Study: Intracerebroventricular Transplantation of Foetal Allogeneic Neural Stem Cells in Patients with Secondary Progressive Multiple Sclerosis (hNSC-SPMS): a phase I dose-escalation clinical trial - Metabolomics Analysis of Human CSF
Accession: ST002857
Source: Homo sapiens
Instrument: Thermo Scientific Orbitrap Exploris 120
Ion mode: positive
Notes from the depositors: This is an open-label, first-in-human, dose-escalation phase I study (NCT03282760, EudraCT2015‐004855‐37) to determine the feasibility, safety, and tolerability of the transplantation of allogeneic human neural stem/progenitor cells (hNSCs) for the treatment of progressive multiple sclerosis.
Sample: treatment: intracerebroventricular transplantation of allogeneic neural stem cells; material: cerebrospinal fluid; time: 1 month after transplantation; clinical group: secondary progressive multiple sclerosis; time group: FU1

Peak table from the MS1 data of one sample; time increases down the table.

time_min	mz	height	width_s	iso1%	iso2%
2.06	815.6927	4.4e4	10	-	-
2.06	785.1465	4.4e4	7	-	-
2.06	225.1485	3.9e4	6	-	-
2.06	742.1964	6.7e5	10	-	-
2.06	519.1391	6.0e5	16	-	-
2.06	426.2181	3.3e5	21	-	-
2.06	186.1308	3.1e5	10	-	-
2.06	294.0750	2.3e5	1	-	-
2.06	213.6005	2.1e5	2	-	-
2.06	785.6534	1.7e5	12	-	-
2.06	745.1913	1.0e5	9	-	-
2.06	234.1138	9.3e4	2	-	-
2.06	411.1886	8.8e4	1	-	-
2.06	359.0286	6.2e4	4	-	-
2.06	255.1584	5.5e4	4	-	-
2.06	144.1384	4.7e4	2	-	-
2.06	351.2144	4.7e4	8	-	-
2.06	349.1985	4.5e4	5	-	-
2.06	746.1547	4.0e4	3	-	-
2.07	375.2118	4.8e5	2	18	-
2.07	389.1119	2.0e5	12	-	-
2.07	443.1994	1.6e5	2	-	-
2.07	521.1360	1.3e5	17	-	-
2.07	429.0888	8.8e4	8	-	-
2.07	579.1744	7.0e4	2	-	-
2.07	125.0962	5.9e4	2	-	-
2.07	501.1582	5.4e4	1	-	-
2.07	251.1615	4.9e4	2	-	-
2.07	341.2619	4.0e4	6	-	-
2.07	374.0977	3.9e4	8	-	-
2.07	539.1451	4.0e5	5	-	-
2.07	387.2742	3.8e5	2	21	-
2.07	302.3054	3.7e5	1	-	-
2.07	277.1282	3.2e5	1	-	-
2.07	511.1869	1.3e5	2	-	-
2.07	806.2624	1.3e5	7	-	-
2.07	318.3003	1.2e5	1	-	-
2.07	277.2162	9.9e4	2	-	-
2.07	503.1077	9.0e4	9	42	-
2.07	434.3056	8.2e4	8	-	-
2.07	185.1172	7.6e4	2	-	-
2.07	385.1673	7.1e4	1	-	-
2.07	647.1615	6.0e4	1	-	-
2.07	195.1379	5.7e4	7	-	-
2.07	355.2775	5.5e4	9	-	-
2.07	206.5126	5.5e5	1	18	-
2.07	743.1937	4.9e5	9	49	-
2.07	299.0618	3.8e5	2	-	-
2.07	361.0362	3.7e5	2	19	-
2.07	788.6172	2.5e5	11	-	-
2.07	451.2304	2.3e5	1	-	-
2.07	258.2792	2.3e5	1	-	-
2.07	340.0532	1.6e5	2	-	-
2.07	407.0418	1.6e5	1	-	-
2.07	256.2999	1.5e5	1	-	-
2.07	235.1303	1.3e5	2	-	-
2.07	384.3250	1.2e5	6	53	-
2.07	370.9916	1.2e5	1	-	-
2.07	281.0510	1.1e5	3	-	-
2.07	316.2847	7.3e4	3	-	-
2.07	369.2636	7.0e4	1	-	-
2.07	438.9791	6.9e4	2	-	-
2.07	412.0181	6.6e4	2	-	-
2.07	300.0610	6.4e4	3	-	-
2.07	391.3328	5.7e4	4	-	-
2.07	327.1414	5.5e4	1	-	-
2.07	356.0693	5.3e4	9	-	-
2.07	277.1410	4.7e4	5	-	-
2.07	746.1912	4.3e4	7	-	-
2.08	322.0778	1.5e5	3	-	-
2.08	341.0511	1.2e5	2	-	-
2.08	703.5752	1.1e5	10	38	-
2.08	397.3245	8.4e4	11	-	-
2.08	343.2857	6.8e4	6	-	-
2.08	241.2162	5.7e4	6	-	-
2.08	408.0656	5.1e4	9	-	-
2.08	429.0236	4.8e4	1	-	-
2.08	460.9612	4.6e4	2	-	-
2.08	787.6048	4.5e4	11	-	-
2.08	301.0586	4.4e4	2	-	-
2.08	759.6384	4.1e4	4	-	-
2.08	564.9986	3.8e4	1	-	-
2.08	786.1835	3.1e5	9	34	12
2.08	199.1693	1.0e5	1	-	-
2.08	293.1722	7.2e4	3	-	-
2.08	725.1643	5.2e4	6	-	-
2.08	787.6685	5.2e4	11	-	-
2.08	163.9905	4.8e4	8	-	-
2.08	291.1568	4.0e4	5	-	-
2.08	143.0340	3.8e4	2	-	-
2.09	245.1090	1.2e5	1	-	-
2.09	267.0910	8.9e4	1	-	-
2.09	214.2530	5.9e4	2	-	-
2.09	546.0975	5.0e4	4	-	-
2.09	300.2897	4.7e4	1	-	-
2.09	307.1880	4.7e4	7	-	-
2.09	309.0859	2.8e5	1	-	-
2.09	161.0813	2.7e5	2	-	-
2.09	393.3302	9.7e4	5	50	-
2.09	149.0233	7.3e4	2	-	-
2.09	807.2619	6.9e4	5	-	-
2.09	385.1833	4.5e4	1	-	-
2.10	797.1622	6.7e5	8	67	56
2.10	521.1184	5.3e5	6	39	33
2.10	633.1506	4.4e5	15	54	39
2.10	813.6854	3.2e5	12	-	-
2.10	811.6695	2.5e5	12	-	-
2.10	520.1390	2.3e5	15	-	-
2.10	804.2648	2.2e5	6	64	-
2.10	406.3380	1.7e5	5	46	-
2.10	247.1665	1.4e5	14	-	-
2.10	397.3327	1.3e5	5	60	-
2.10	211.1329	9.0e4	2	-	-
2.10	559.0743	5.5e4	4	-	-
2.10	155.1430	5.1e4	2	-	-
2.10	543.1004	6.8e5	4	40	28
2.10	261.1098	5.0e5	1	12	-
2.10	924.2707	4.4e5	4	72	65
2.10	540.1414	2.6e5	5	34	-
2.10	136.0216	2.2e5	1	-	-
2.10	398.3407	2.0e5	7	46	-
2.10	407.3460	1.9e5	6	62	-
2.10	536.1656	1.6e5	4	-	-
2.10	270.3155	9.6e4	1	-	-
2.10	385.3329	4.7e4	2	-	-
2.10	343.7874	4.4e4	3	-	-
2.10	838.8394	4.0e4	6	-	-
2.11	413.2663	2.4e5	6	28	-
2.11	80.0495	1.8e5	7	-	-
2.11	435.2353	1.0e5	1	-	-
2.11	610.1844	5.1e4	2	-	-
2.11	434.8070	4.8e4	5	-	-
2.11	279.1570	4.4e4	2	-	-
2.11	116.5244	4.0e4	2	-	-
2.11	558.8568	3.8e4	3	-	-
2.11	374.3266	7.6e4	1	-	-
2.11	155.1067	6.6e4	2	-	-
2.11	211.1693	5.8e4	6	-	-
2.11	250.1778	6.0e5	1	12	-
2.11	167.1067	1.3e5	1	-	-
2.11	338.3418	4.4e4	19	-	-
2.12	786.6018	9.2e4	12	-	-
2.12	692.8350	6.0e4	9	-	-
2.12	785.1477	4.2e4	1	-	-
2.12	273.2425	3.9e4	2	-	-
2.12	304.8943	7.3e5	1	-	-
2.12	270.9777	7.3e5	1	-	-
2.12	463.1308	6.6e5	2	31	18
2.12	80.9479	6.3e5	1	-	-
2.12	498.9015	5.9e5	1	9	-
2.12	140.0683	5.5e5	1	-	-
2.12	391.2844	5.3e5	5	30	-
2.12	218.9198	4.6e5	1	-	-
2.12	566.8889	3.8e5	1	-	-
2.12	352.8976	3.6e5	2	-	-
2.12	420.8851	3.4e5	2	-	-
2.12	419.0238	2.9e5	1	-	-
2.12	372.8817	2.8e5	1	-	-
2.12	297.0825	2.8e5	18	-	-
2.12	440.8692	2.6e5	1	-	-
2.12	180.9898	2.4e5	1	-	-
2.12	810.5996	2.2e5	1	47	-
2.12	250.0382	2.1e5	1	-	-
2.12	782.5681	2.1e5	1	44	-
2.12	803.1705	2.0e5	1	53	48
2.12	488.8726	1.9e5	3	-	-
2.12	186.9810	1.7e5	1	-	-
2.12	835.6671	1.7e5	2	53	-
2.12	634.8766	1.6e5	2	-	-
2.12	284.9101	1.6e5	1	-	-
2.12	361.0363	1.5e5	2	-	-
2.12	540.8897	1.5e5	6	-	-
2.12	833.6515	1.4e5	1	45	-
2.12	472.9022	1.4e5	6	-	-
2.12	474.9402	1.3e5	2	-	-
2.12	556.8600	1.3e5	4	-	-
2.12	406.9528	1.2e5	1	-	-
2.12	508.8568	1.1e5	2	-	-
2.12	139.9633	1.1e5	1	-	-
2.12	226.0425	1.0e5	1	-	-
2.12	422.8821	9.4e4	2	-	-
2.12	807.6355	8.7e4	1	55	-
2.12	542.9279	8.7e4	2	-	-
2.12	184.8889	8.5e4	1	-	-
2.12	242.9253	8.0e4	1	-	-
2.12	808.5838	7.9e4	2	-	-
2.12	255.1591	7.9e4	2	-	-
2.12	208.0401	7.7e4	1	-	-
2.12	425.9661	7.2e4	1	-	-
2.12	306.8945	6.8e4	1	-	-
2.12	411.2720	6.6e4	2	-	-
2.12	490.8695	6.5e4	3	-	-
2.12	770.8509	6.5e4	3	-	-
2.12	252.8764	6.0e4	4	-	-
2.12	482.8577	5.2e4	4	-	-
2.12	624.8478	5.0e4	10	-	-
2.12	550.8452	4.6e4	5	-	-
2.12	395.2049	4.5e4	2	-	-
2.12	320.8638	3.9e4	4	-	-
2.13	511.2304	2.9e5	1	-	-
2.13	760.5858	2.3e5	12	53	16
2.13	128.1183	2.2e5	2	-	-
2.13	249.0585	2.0e5	1	-	-
2.13	87.0918	2.0e5	2	-	-
2.13	265.0898	1.7e5	1	-	-
2.13	82.9450	1.6e5	2	-	-
2.13	812.6726	1.6e5	9	-	-
2.13	377.0234	1.6e5	1	-	-
2.13	181.9883	1.6e5	1	-	-
2.13	814.6888	1.5e5	12	-	-
2.13	162.9070	1.5e5	1	-	-
2.13	789.6202	1.4e5	12	29	-
2.13	354.8948	1.3e5	2	-	-
2.13	126.1027	1.3e5	4	-	-
2.13	702.8643	1.2e5	4	-	-
2.13	138.9954	1.2e5	2	-	-
2.13	265.0530	1.1e5	1	-	-
2.13	608.8771	1.1e5	9	-	-
2.13	338.9651	9.4e4	2	-	-
2.13	786.6567	9.4e4	11	-	-
2.13	208.0318	9.3e4	1	-	-
2.13	746.6063	9.2e4	11	-	-
2.13	209.0290	9.0e4	1	-	-
2.13	183.9859	8.8e4	2	-	-
2.13	140.9617	8.0e4	1	-	-
2.13	281.1057	7.3e4	1	-	-
2.13	268.9620	6.6e4	2	-	-
2.13	325.1986	6.6e4	2	-	-
2.13	103.0868	6.0e4	2	-	-
2.13	576.8445	5.9e4	1	-	-
2.13	153.1135	5.9e4	3	-	-
2.13	112.0871	5.9e4	3	-	-
2.13	780.5520	4.3e4	1	-	-
2.13	644.8321	4.2e4	2	-	-
2.13	151.1230	1.2e5	1	-	-
2.13	298.1107	7.4e4	2	-	-
2.13	187.1263	4.0e4	11	-	-
2.13	772.6223	3.9e4	9	-	-
2.14	85.0761	7.1e5	1	-	-
2.14	375.2118	6.0e5	1	19	-
2.14	151.1118	3.4e5	1	-	-
2.14	109.0650	2.3e5	1	-	-
2.14	491.2619	2.1e5	1	-	-
2.14	140.0819	2.0e5	4	-	-
2.14	443.1993	1.9e5	1	-	-
2.14	110.0715	1.4e5	2	-	-
2.14	511.1869	1.3e5	1	-	-
2.14	111.0919	1.0e5	4	-	-
2.14	214.0896	9.4e4	1	-	-
2.14	84.0809	7.9e4	13	-	-
2.14	199.1805	6.6e4	7	-	-
2.14	758.5702	6.1e4	11	-	-
2.14	101.0348	5.2e4	2	-	-
2.14	429.0681	5.2e4	1	-	-
2.14	95.0605	4.2e4	4	-	-
2.14	301.0753	7.3e5	1	-	-
2.14	409.2561	5.1e5	2	-	-
2.14	241.0743	2.4e5	1	-	-
2.14	304.2999	2.1e5	2	-	-
2.14	209.1536	2.0e5	1	-	-
2.14	90.0084	9.7e4	2	-	-
2.14	404.3008	7.1e4	2	-	-
2.14	258.2792	5.8e4	2	-	-
2.14	151.0754	5.5e4	2	-	-
2.14	277.1791	4.6e4	2	-	-
2.14	283.1904	3.8e4	3	-	-
2.15	432.2381	4.0e5	1	-	-
2.15	341.1959	3.0e5	1	-	-
2.15	538.1449	2.7e5	2	-	-
2.15	419.2405	1.8e5	1	-	-
2.15	215.1641	1.4e5	1	-	-
2.15	197.1536	8.8e4	2	-	-
2.15	806.2625	6.9e4	2	52	-
2.15	407.0662	5.3e4	3	-	-
2.15	112.5197	5.1e4	4	-	-
2.15	697.1122	4.0e4	3	-	-
2.15	321.0859	4.1e5	1	-	-
2.15	192.1383	2.9e5	1	-	-
2.15	145.9855	1.3e5	8	-	-
2.15	249.1461	5.4e4	7	-	-
2.16	536.1656	1.8e5	2	40	20
2.16	398.3408	1.7e5	4	45	-
2.16	99.0555	1.4e5	4	-	-
2.16	804.2650	1.1e5	2	-	-
2.16	384.3249	8.4e4	3	-	-
2.16	181.1223	6.6e4	1	-	-
2.16	263.1616	5.9e4	2	-	-
2.16	433.0646	5.0e4	3	-	-
2.16	111.5191	4.6e4	4	-	-
2.16	343.2859	4.4e4	3	-	-
2.16	69.0446	4.2e4	2	-	-
2.16	139.1118	3.8e4	3	-	-
2.16	85.0762	5.6e5	1	-	-
2.16	688.1619	5.4e5	4	52	41
2.16	113.0711	4.7e5	1	-	-
2.16	83.0605	3.8e5	1	-	-
2.16	124.0870	2.7e5	1	-	-
2.16	80.0495	1.8e5	3	-	-
2.16	410.2597	1.1e5	2	-	-
2.16	406.3379	1.1e5	5	-	-
2.16	161.1073	1.0e5	1	-	-
2.16	211.1303	9.4e4	1	-	-
2.16	101.0711	9.4e4	1	-	-
2.16	163.0979	8.0e4	4	-	-
2.16	125.0962	6.7e4	1	-	-
2.16	945.2002	6.5e4	6	89	91
2.16	480.1574	5.6e4	2	-	-
2.16	68.9935	5.4e4	12	-	-
2.16	125.0711	5.2e4	2	-	-
2.16	487.1092	4.2e4	2	-	-
2.16	383.2588	3.9e4	4	-	-
2.16	225.1485	6.6e5	1	-	-
2.16	299.1829	3.3e5	8	18	-
2.16	165.1387	1.9e5	1	-	-
2.16	88.5091	7.6e4	3	-	-
2.16	640.2314	7.6e4	5	-	-
2.16	339.2143	5.7e4	3	-	-
2.16	283.0304	5.0e4	4	-	-
2.17	311.1854	6.3e5	1	-	-
2.17	327.0082	4.7e5	1	-	-
2.17	176.1070	4.4e5	1	-	-
2.17	329.0053	4.2e5	1	-	-
2.17	110.5219	4.1e5	8	-	-
2.17	113.9638	3.8e5	3	-	-
2.17	333.1673	3.0e5	1	-	-
2.17	431.0681	2.3e5	3	34	-
2.17	97.5145	1.0e5	8	-	-
2.17	359.0286	9.1e4	2	-	-
2.17	393.3303	7.9e4	4	-	-
2.17	171.1380	7.3e4	3	-	-
2.17	77.9988	7.2e4	3	-	-
2.17	393.2977	6.8e4	3	-	-
2.17	371.3162	5.1e4	8	-	-
2.17	89.0084	4.9e4	3	-	-
2.17	433.2977	4.8e4	6	-	-
2.17	152.9949	4.6e4	3	-	-
2.17	489.0713	7.3e5	3	30	18
2.17	693.1173	5.2e5	3	58	41
2.17	645.1871	1.5e5	2	62	35
2.17	407.3461	1.2e5	3	70	-
2.17	90.0084	9.0e4	2	-	-
2.17	934.2229	8.3e4	3	-	-
2.17	209.9461	7.6e4	4	-	-
2.17	183.9884	6.1e4	1	-	-
2.17	511.0531	4.2e4	1	-	-
2.17	306.8947	4.1e4	2	-	-
2.18	449.0788	9.9e4	2	-	-
2.18	406.8396	5.6e4	6	-	-
2.18	209.1536	3.6e5	2	-	-
2.18	484.1161	1.2e5	1	-	-
2.18	229.0681	6.9e4	1	-	-
2.19	235.1305	3.7e5	1	-	-
2.19	446.2536	2.8e5	1	23	-
2.19	259.1247	1.2e5	1	-	-
2.19	256.5824	1.1e5	1	-	-
2.19	235.0690	7.2e5	1	27	-
2.19	165.0758	6.9e5	1	-	-
2.19	649.2740	5.8e5	1	85	-
2.19	135.0805	5.0e5	1	-	-
2.19	276.0956	4.7e5	1	35	-
2.19	867.3718	4.3e5	1	60	25
2.19	919.3855	3.2e5	1	-	-
2.19	494.2539	3.2e5	1	-	-
2.19	483.2489	1.6e5	1	-	-
2.19	277.1071	1.0e5	1	-	-
2.19	501.2964	1.0e5	2	-	-
2.19	135.0790	9.7e4	1	-	-
2.19	502.2799	9.4e4	1	-	-
2.19	473.2648	9.1e4	2	-	-
2.19	279.1228	8.7e4	1	-	-
2.19	264.5876	8.3e4	1	-	-
2.19	357.0731	7.0e4	2	-	-
2.19	839.4193	6.7e4	1	-	-
2.19	514.3170	6.5e4	2	-	-
2.19	554.2729	5.1e4	1	-	-
2.19	133.0636	4.9e4	1	-	-
2.20	271.1880	5.9e5	1	-	-
2.20	357.0667	5.4e5	1	17	-
2.20	391.0915	3.4e5	1	-	-
2.20	408.1181	2.7e5	1	-	-
2.20	515.1364	2.5e5	1	-	-
2.20	243.5221	1.8e5	1	-	-
2.20	375.0770	1.8e5	1	-	-
2.20	223.0089	1.5e5	1	-	-
2.20	177.0545	1.3e5	1	-	-
2.20	249.2060	1.2e5	1	-	-
2.20	151.1118	1.2e5	2	-	-
2.20	254.5846	8.7e4	2	-	-
2.20	777.1317	8.4e4	2	-	-
2.20	244.0743	6.9e4	1	-	-
2.20	211.1692	6.4e4	2	-	-
2.20	436.0547	5.4e4	2	-	-
2.20	169.1221	5.4e4	2	-	-
2.20	155.9930	5.2e4	6	-	-
2.20	703.2146	5.1e4	5	-	-
2.20	105.9538	4.5e4	2	-	-
2.20	295.1904	6.3e5	1	-	-
2.20	641.1561	2.0e5	2	-	-
2.20	130.5334	2.0e5	8	-	-
2.20	573.1683	1.9e5	2	29	-
